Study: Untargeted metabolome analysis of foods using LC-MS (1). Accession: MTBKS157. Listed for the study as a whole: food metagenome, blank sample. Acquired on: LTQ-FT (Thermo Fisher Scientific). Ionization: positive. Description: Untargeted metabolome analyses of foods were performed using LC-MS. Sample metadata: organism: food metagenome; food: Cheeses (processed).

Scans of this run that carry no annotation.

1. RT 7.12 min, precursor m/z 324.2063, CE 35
280.256		2
269.158		100
268.238		34

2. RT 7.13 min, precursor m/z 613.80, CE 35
577.703		79
548.528		100
537.201		17

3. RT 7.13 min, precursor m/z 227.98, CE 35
211.131		8
210.112		15
208.970		6
200.131		3
186.912		100
156.191		3
143.097		2
134.979		3

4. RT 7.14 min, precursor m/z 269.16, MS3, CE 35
253.239		12
252.258		3
213.147		100
212.104		31
165.761		2

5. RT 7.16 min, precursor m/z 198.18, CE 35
180.928		17
180.018		63
170.110		17
162.160		15
157.028		32
156.102		14
154.190		28
152.170		13
138.941		15
137.964		13
128.102		18
125.001		33
120.934		29
113.994		15
111.005		26
106.853		29
100.018		16
97.091		53
95.073		26
84.982		11
82.911		100
68.920		26

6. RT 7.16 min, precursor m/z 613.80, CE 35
587.029		97
577.622		46
572.569		27
560.034		39
550.800		42
527.111		29
400.209		100
390.289		73
376.962		33

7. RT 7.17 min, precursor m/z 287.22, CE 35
269.177		89
258.978		33
252.004		24
245.897		100
241.160		39
231.133		27
225.946		15
225.171		11
222.912		11
208.017		8
199.109		15
196.805		14
133.997		21
110.980		9
109.130		8
107.113		37

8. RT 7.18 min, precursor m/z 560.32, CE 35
523.698		21
518.991		27
517.767		22
515.469		48
513.860		59
485.841		83
449.683		100
378.844		28
285.280		63

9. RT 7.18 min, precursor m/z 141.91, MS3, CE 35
113.885		6
97.895		100

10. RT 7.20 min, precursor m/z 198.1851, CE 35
181.006		53
180.124		69
170.208		17
156.994		41
141.976		25
140.962		7
139.020		22
138.041		19
119.162		9
114.059		27
111.080		4
109.978		17
109.025		21
107.096		17
99.939		16
97.121		100
95.020		33
93.065		34
85.973		24
85.095		15
83.100		60
68.962		7

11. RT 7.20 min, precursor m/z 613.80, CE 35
596.055		100
593.811		22
536.044		22
533.992		67
506.665		15
482.115		19
389.426		18
186.952		17

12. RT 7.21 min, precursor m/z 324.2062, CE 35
283.939		2
269.164		100
268.153		16
213.158		3

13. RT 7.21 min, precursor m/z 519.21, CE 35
508.865		95
504.414		84
489.148		68
481.841		44
477.410		66
414.703		46
412.791		28
281.013		34
262.829		68
244.285		100

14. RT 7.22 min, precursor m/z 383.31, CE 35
365.776		41
364.878		22
355.719		4
346.679		14
342.090		16
336.895		39
302.050		12
239.171		84
221.113		33
211.248		100
183.184		9
130.824		21

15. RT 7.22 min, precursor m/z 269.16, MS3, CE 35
253.224		4
213.099		100
212.243		42

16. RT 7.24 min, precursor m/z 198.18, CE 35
180.983		44
180.148		81
163.038		13
156.915		86
153.049		24
142.083		23
139.158		18
135.131		21
128.163		28
122.951		20
121.015		57
111.065		44
107.058		19
100.024		24
96.902		100
95.113		17
93.001		19
83.952		12
82.993		44
81.010		22
71.912		18
68.949		30

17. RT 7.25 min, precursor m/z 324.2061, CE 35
307.268		3
269.264		100
268.246		26
213.164		2
212.156		4

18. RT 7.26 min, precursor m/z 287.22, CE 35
270.985		43
251.153		40
241.230		63
222.986		63
206.917		100
198.934		57
185.058		49
175.002		83
135.135		23

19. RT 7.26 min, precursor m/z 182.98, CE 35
165.192		6
141.874		100

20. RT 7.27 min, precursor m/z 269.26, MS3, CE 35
253.149		4
225.330		3
213.148		100
212.067		13

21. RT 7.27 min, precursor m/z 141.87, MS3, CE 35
113.941		7
97.881		100

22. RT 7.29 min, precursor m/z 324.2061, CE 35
268.242		100
212.024		2

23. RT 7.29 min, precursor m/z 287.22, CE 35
269.712		9
269.099		100
256.874		22
256.255		25
245.912		43
244.971		44
240.951		52
232.853		14
229.151		62
225.124		70
222.977		23
215.133		7
198.839		84
189.070		54
186.990		58
175.018		20
167.062		20
162.807		13
160.841		9
125.028		29

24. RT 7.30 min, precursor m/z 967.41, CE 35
452.549		100

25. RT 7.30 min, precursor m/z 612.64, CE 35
604.742		44
595.429		17
590.373		100
577.727		31
576.991		80
566.062		63
557.906		23
552.582		12
532.058		21
529.550		37
513.387		51
479.303		18
355.437		11

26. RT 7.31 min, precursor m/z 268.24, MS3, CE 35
252.097		6
212.037		100

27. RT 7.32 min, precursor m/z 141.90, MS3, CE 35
113.931		4
97.888		100

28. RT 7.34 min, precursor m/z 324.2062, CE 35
268.144		100
212.104		4

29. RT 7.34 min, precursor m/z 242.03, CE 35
224.174		15
221.835		3
218.887		3
213.051		3
207.209		3
200.904		100
196.248		3
187.153		3
141.182		4

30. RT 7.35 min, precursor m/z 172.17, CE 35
162.835		14
154.974		63
153.967		100
143.956		5
128.149		6
127.061		7
126.005		22
116.085		15
113.075		22
112.015		13
107.082		6
89.061		7
85.954		6
71.953		3

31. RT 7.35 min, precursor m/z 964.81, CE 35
946.642		100
936.434		28
918.820		29
914.955		56
861.917		43
791.387		66

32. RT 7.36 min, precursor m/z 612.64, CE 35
599.033		100
595.050		13
594.062		22
592.710		60
525.435		61
523.867		14
468.458		22
357.335		26
313.206		18
214.020		16

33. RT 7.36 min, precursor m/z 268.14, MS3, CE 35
252.222		7
212.067		100

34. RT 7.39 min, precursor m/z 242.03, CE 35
224.132		11
219.101		5
217.898		4
214.206		3
200.961		100
197.219		4
196.145		7
157.029		8
104.994		2

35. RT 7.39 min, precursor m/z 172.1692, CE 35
159.900		3
155.144		5
153.961		36
151.962		4
130.889		100
129.942		3
125.887		16
123.849		3
112.851		2
90.044		4
86.904		2

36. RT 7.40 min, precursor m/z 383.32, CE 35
366.152		35
364.895		23
362.327		29
341.890		100
338.882		28
336.905		7
294.860		8
272.196		16
253.105		13
239.147		46
221.090		25
150.900		18

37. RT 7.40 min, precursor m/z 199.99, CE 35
182.040		16
176.884		5
158.935		100
157.959		4
155.100		2
123.115		2
111.953		3
87.072		2

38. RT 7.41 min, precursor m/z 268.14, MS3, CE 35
252.163		5
212.057		100
184.087		2

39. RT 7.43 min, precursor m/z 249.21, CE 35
231.043		9
220.817		8
207.959		4
203.093		4
174.902		10
172.941		100
158.870		4
132.844		2
114.874		23

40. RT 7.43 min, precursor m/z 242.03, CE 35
226.009		2
224.844		11
224.076		25
223.268		2
219.085		4
214.044		14
200.934		100
196.157		5
194.829		7
174.048		2
162.992		3
156.885		4
152.944		4
120.998		2
81.067		6

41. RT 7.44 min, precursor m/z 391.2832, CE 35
376.430		7
374.049		26
328.220		5
279.854		71
278.889		45
261.729		11
260.006		10
168.024		6
149.983		17
148.927		100

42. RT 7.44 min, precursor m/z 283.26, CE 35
265.263		100
241.790		15
238.789		5
237.087		3
213.171		2
194.935		4
188.964		6
185.213		3
180.945		5
177.162		8
168.945		3
156.066		2
155.043		5
151.072		5
148.974		3
143.173		4
136.907		5
135.181		8
128.933		4
123.021		9
121.025		8
82.988		5

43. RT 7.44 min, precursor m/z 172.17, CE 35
162.901		7
159.909		4
157.144		3
155.190		9
153.960		26
152.079		3
148.897		13
130.902		100
125.883		24

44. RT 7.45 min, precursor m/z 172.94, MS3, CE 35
117.047		55
65.937		100
55.653		21

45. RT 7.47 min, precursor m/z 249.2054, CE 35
230.958		11
220.959		6
220.234		3
204.974		3
202.996		3
191.189		4
174.922		10
172.946		100
158.906		12
116.839		5
114.853		19
100.927		5

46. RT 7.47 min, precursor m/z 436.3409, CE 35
390.971		100
348.785		5
149.054		2

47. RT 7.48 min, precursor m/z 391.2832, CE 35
351.196		37
279.912		46
278.856		43
261.060		12
260.009		16
166.983		100
150.056		85

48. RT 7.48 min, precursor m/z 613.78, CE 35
595.398		46
568.620		16
567.986		100
526.041		19
489.084		25

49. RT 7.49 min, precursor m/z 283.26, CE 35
265.289		100
255.163		3
250.051		5
247.250		38
237.285		2
229.180		2
213.123		3
202.903		5
199.191		2
191.054		7
185.138		6
183.177		9
170.802		3
162.871		9
149.077		3
133.050		3
106.962		4
96.903		3
94.944		9
92.945		3

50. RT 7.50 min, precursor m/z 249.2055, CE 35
231.026		16
220.771		5
209.023		2
203.117		4
174.820		8
172.948		100
159.094		3
132.925		3
117.041		5
100.869		5

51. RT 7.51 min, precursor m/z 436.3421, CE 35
429.743		3
391.029		100
308.122		4
279.161		3

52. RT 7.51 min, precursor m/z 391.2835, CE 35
374.917		16
367.359		4
359.665		26
357.012		5
351.217		10
350.145		4
348.959		6
346.057		4
304.223		4
291.952		5
280.047		76
279.113		10
262.117		9
261.129		44
231.089		4
228.887		4
167.983		10
166.934		26
150.069		22
148.972		100

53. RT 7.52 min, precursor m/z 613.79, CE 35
545.674		18
519.118		43
464.289		100
356.214		49

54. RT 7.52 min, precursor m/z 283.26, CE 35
265.279		100
255.141		3
247.272		49
241.886		36
223.086		9
219.238		5
213.123		5
203.062		4
195.218		8
181.217		6
177.017		6
164.998		6
135.174		7
128.915		3
121.098		3
111.003		3
98.895		4
96.943		5
84.966		3

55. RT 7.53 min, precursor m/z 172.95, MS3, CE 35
116.656		76
107.584		100

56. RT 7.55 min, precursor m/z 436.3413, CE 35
391.024		100
228.265		2

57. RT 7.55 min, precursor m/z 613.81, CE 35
595.826		51
581.905		67
568.677		19
550.372		34
494.044		100

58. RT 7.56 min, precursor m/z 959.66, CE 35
915.632		17
892.427		100
860.927		14
537.383		48
262.966		52

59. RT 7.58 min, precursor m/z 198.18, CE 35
181.232		35
180.149		87
170.067		16
166.042		17
163.167		14
156.858		85
141.879		30
121.010		45
114.057		18
110.910		23
107.041		45
99.932		26
96.973		100
94.961		29
93.056		44
85.974		18
85.044		20
82.977		40
81.005		37
78.940		18
68.922		48
67.012		12

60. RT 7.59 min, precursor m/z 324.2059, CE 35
269.242		100
268.138		18
